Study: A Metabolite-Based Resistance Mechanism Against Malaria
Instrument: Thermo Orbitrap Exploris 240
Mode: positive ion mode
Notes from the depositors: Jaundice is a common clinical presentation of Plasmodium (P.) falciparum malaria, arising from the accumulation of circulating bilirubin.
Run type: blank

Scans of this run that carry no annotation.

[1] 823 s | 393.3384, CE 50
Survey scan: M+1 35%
ion 251.1681: 26
ion 281.6039: 21
ion 322.2520: 100
ion 366.5596: 20

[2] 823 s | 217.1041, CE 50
ion 51.7857: 89
ion 60.5668: 80
ion 64.5138: 90
ion 64.5331: 89
ion 212.5446: 100

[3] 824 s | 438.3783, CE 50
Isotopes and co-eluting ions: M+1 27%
ion 65.1323: 100
ion 146.9851: 91
ion 356.6421: 81

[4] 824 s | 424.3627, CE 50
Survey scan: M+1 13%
ion 66.0241: 98
ion 85.2116: 88
ion 120.2749: 100
ion 139.6116: 98

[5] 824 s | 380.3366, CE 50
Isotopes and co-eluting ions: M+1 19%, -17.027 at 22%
ion 54.0465: 93
ion 55.1811: 82
ion 63.7012: 94
ion 114.4984: 86
ion 243.3207: 93
ion 266.4787: 100
ion 299.8413: 78

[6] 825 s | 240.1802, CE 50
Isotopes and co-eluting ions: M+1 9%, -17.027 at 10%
ion 52.6960: 77
ion 56.1844: 92
ion 94.7136: 100
ion 103.0033: 78
ion 116.9301: 81
ion 208.7224: 79

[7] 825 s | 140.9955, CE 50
ion 40.5343: 65
ion 44.1352: 65
ion 58.9327: 88
ion 65.5774: 58
ion 94.2665: 72
ion 104.3947: 59
ion 117.9698: 100
ion 124.4529: 67

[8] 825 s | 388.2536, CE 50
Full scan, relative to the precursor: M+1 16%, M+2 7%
ion 50.9524: 88
ion 65.0250: 95
ion 70.9469: 81
ion 84.8827: 81
ion 88.9673: 91
ion 106.8564: 81
ion 115.1389: 90
ion 136.9767: 85
ion 147.1697: 81
ion 155.9513: 100
ion 156.8155: 88
ion 216.9654: 88
ion 226.0549: 90
ion 253.7234: 100
ion 294.2103: 90
ion 320.9535: 99
ion 336.0565: 82
ion 339.1013: 85

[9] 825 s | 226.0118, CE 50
ion 68.8076: 97
ion 86.3308: 84
ion 88.3178: 85
ion 136.6974: 100
ion 138.8932: 77
ion 140.3584: 93
ion 200.8305: 85

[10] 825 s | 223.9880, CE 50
ion 71.3725: 95
ion 78.1788: 96
ion 102.2512: 100
ion 172.6095: 95

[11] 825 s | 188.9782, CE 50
ion 43.5254: 100

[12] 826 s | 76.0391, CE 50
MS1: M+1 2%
ion 41.4496: 63
ion 54.8862: 61
ion 59.5365: 74
ion 76.0392: 100

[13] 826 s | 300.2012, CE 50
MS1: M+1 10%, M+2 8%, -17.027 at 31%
ion 57.3192: 76
ion 89.0605: 100
ion 101.6945: 76
ion 136.3705: 90
ion 138.6395: 85
ion 154.2151: 76
ion 255.5525: 91

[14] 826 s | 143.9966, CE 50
ion 72.0806: 100
ion 75.4960: 50
ion 78.5742: 55
ion 82.8432: 59
ion 104.0214: 59

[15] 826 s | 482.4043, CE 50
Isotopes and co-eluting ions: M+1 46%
ion 64.8824: 86
ion 67.5843: 87
ion 74.3848: 91
ion 100.3476: 93
ion 213.0785: 97
ion 410.5693: 100

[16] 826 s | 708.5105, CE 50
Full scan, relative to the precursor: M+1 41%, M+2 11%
ion 207.2247: 43
ion 327.0777: 100
ion 385.1746: 43
ion 495.2615: 49

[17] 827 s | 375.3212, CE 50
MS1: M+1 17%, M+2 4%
ion 56.8043: 81
ion 94.7614: 90
ion 94.7688: 88
ion 102.2247: 92
ion 133.7838: 100
ion 181.4565: 85

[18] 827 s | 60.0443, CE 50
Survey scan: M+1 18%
ion 42.0338: 1
ion 43.0178: 35
ion 60.0444: 100

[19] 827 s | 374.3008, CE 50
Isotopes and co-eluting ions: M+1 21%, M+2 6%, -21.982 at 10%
ion 50.0876: 86
ion 95.8840: 92
ion 120.7165: 100
ion 136.3510: 84
ion 164.4664: 85
ion 175.1895: 82
ion 191.3076: 86

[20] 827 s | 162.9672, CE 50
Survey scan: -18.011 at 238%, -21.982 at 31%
ion 45.1022: 87
ion 45.3124: 82
ion 48.5591: 92
ion 104.8360: 100

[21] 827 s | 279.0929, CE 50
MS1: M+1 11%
ion 79.3340: 100
ion 187.1435: 91
ion 203.0907: 83

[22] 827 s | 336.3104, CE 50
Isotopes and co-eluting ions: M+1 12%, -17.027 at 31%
ion 84.4093: 96
ion 109.7749: 94
ion 124.0331: 89
ion 128.0952: 100
ion 161.8773: 92
ion 234.5441: 89

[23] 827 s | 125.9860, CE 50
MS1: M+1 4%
ion 51.0812: 82
ion 70.7626: 77
ion 84.9597: 100

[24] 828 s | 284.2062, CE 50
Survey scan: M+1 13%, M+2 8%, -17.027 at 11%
ion 50.7552: 100
ion 52.7901: 91
ion 60.4220: 95
ion 92.3395: 84

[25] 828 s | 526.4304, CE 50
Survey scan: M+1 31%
ion 95.6517: 100
ion 123.4032: 96
ion 439.4689: 87
ion 478.7182: 91

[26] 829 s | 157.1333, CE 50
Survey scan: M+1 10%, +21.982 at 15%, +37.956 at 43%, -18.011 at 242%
ion 88.5305: 100

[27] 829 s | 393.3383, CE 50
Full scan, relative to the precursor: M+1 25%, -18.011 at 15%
ion 59.8653: 36
ion 91.6106: 38
ion 94.3275: 34
ion 322.2529: 100

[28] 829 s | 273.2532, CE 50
ion 63.8909: 66
ion 70.4881: 67
ion 88.6588: 69
ion 95.5987: 70
ion 167.0725: 100
ion 206.7165: 69
ion 236.4265: 66

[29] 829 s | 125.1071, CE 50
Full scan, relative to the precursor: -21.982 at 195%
ion 95.0092: 24
ion 125.1070: 100

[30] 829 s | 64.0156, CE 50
ion 42.7580: 85
ion 43.1353: 96
ion 43.4900: 82
ion 45.1735: 86
ion 45.3217: 86
ion 45.6573: 100
ion 46.0614: 94
ion 48.1664: 91
ion 49.2031: 85
ion 51.1991: 90
ion 51.5750: 87
ion 52.0175: 93
ion 52.2178: 85
ion 52.8924: 88
ion 58.0717: 89
ion 58.5879: 88
ion 61.7570: 96
ion 64.0164: 88

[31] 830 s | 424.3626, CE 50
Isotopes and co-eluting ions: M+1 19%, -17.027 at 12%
ion 70.6056: 85
ion 86.7550: 76
ion 94.7555: 85
ion 97.9507: 90
ion 173.6402: 87
ion 179.8887: 100

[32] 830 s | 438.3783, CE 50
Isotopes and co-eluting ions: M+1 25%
ion 102.3965: 100
ion 137.0378: 90

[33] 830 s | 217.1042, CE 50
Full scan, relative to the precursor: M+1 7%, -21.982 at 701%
ion 60.9347: 59
ion 67.9514: 64
ion 163.1855: 69
ion 217.1054: 100

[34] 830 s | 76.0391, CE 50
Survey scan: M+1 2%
ion 49.3970: 49
ion 50.8961: 50
ion 60.6120: 51
ion 69.2720: 56
ion 76.0393: 100

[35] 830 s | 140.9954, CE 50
ion 58.9327: 57
ion 89.0477: 39
ion 116.9721: 54
ion 117.9700: 100

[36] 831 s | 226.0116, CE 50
ion 56.6592: 82
ion 79.8538: 76
ion 90.7294: 88
ion 159.6160: 100

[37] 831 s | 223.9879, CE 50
ion 55.0934: 100
ion 64.4418: 80
ion 87.4485: 87
ion 108.5015: 87

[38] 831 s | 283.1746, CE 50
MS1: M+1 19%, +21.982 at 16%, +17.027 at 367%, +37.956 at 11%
ion 58.1672: 100
ion 58.6561: 93
ion 81.6240: 85
ion 96.2992: 88

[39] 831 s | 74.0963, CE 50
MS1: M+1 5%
ion 46.0651: 10
ion 74.0964: 100

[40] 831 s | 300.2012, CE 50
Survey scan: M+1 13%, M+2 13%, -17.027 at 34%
ion 73.0111: 83
ion 151.2584: 86
ion 232.1498: 100

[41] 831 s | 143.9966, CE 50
ion 44.5438: 34
ion 64.1881: 34
ion 72.0808: 100
ion 87.4055: 38
ion 128.5198: 35

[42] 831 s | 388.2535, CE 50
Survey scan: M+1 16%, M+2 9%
ion 59.8511: 92
ion 68.7428: 100
ion 83.4043: 75
ion 84.9628: 80
ion 86.4193: 84
ion 104.1600: 88
ion 175.1185: 98
ion 272.1485: 86

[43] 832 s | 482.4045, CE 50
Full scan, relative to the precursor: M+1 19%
ion 72.6902: 93
ion 85.2287: 84
ion 94.6262: 86
ion 136.2289: 77
ion 143.5083: 81
ion 186.7251: 85
ion 266.6292: 91
ion 308.8778: 93
ion 353.6347: 100
ion 416.2852: 84

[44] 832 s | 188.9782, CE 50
ion 49.6696: 85
ion 59.1978: 93
ion 164.9307: 93
ion 185.3995: 100

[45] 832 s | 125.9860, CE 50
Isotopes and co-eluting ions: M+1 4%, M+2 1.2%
ion 42.8500: 93
ion 55.6271: 96
ion 66.2492: 100

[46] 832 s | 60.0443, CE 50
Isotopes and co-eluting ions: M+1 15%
ion 42.0337: 2
ion 43.0178: 34
ion 60.0443: 100

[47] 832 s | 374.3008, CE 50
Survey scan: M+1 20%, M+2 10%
ion 98.6518: 81
ion 120.4319: 90
ion 173.4462: 94
ion 214.7526: 80
ion 252.2267: 100

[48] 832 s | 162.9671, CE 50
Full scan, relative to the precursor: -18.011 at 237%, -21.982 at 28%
ion 47.5327: 89
ion 95.8344: 93
ion 122.1864: 100

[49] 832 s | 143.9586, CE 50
ion 72.0807: 100
ion 84.6396: 33
ion 103.8249: 35

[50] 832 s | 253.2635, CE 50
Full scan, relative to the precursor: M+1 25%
ion 64.7023: 36
ion 81.5029: 35
ion 112.2682: 39
ion 187.4507: 34
ion 253.2638: 100

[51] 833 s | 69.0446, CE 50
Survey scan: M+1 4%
ion 43.3347: 8
ion 46.3988: 9
ion 49.8372: 7
ion 50.1136: 7
ion 53.0509: 7
ion 69.0447: 100

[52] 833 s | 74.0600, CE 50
ion 46.0651: 100
ion 74.0600: 6

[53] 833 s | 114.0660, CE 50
ion 44.0494: 100
ion 60.0878: 18
ion 72.0810: 45
ion 73.0022: 17
ion 114.0661: 98

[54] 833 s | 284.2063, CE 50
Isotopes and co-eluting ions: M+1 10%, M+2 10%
ion 61.2689: 92
ion 64.6803: 91
ion 94.6683: 100
ion 145.7888: 94
ion 268.4107: 88

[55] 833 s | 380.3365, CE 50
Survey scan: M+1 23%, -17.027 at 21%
ion 72.3845: 86
ion 77.5874: 89
ion 92.1386: 98
ion 94.0908: 87
ion 160.3501: 84
ion 177.2044: 97
ion 198.0968: 93
ion 267.3579: 100

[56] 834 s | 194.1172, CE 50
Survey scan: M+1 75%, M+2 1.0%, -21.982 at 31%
ion 58.0652: 29
ion 107.0497: 27
ion 135.0440: 100
ion 194.1170: 76

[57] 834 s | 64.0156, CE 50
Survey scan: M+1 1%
ion 41.5221: 98
ion 51.7910: 100

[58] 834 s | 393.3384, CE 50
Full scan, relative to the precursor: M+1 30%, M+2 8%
ion 50.1857: 33
ion 63.5636: 27
ion 64.5776: 34
ion 66.3493: 33
ion 84.2460: 37
ion 97.4768: 33
ion 112.2113: 31
ion 322.1864: 35
ion 322.2519: 100
ion 384.6833: 34

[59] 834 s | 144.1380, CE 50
ion 45.3625: 36
ion 45.8207: 35
ion 54.7917: 33
ion 67.2416: 33
ion 67.9905: 35
ion 72.0809: 100
ion 84.3388: 34
ion 85.5930: 30
ion 128.6436: 34

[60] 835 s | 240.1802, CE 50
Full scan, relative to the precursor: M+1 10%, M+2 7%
ion 57.5295: 100
ion 59.3707: 91
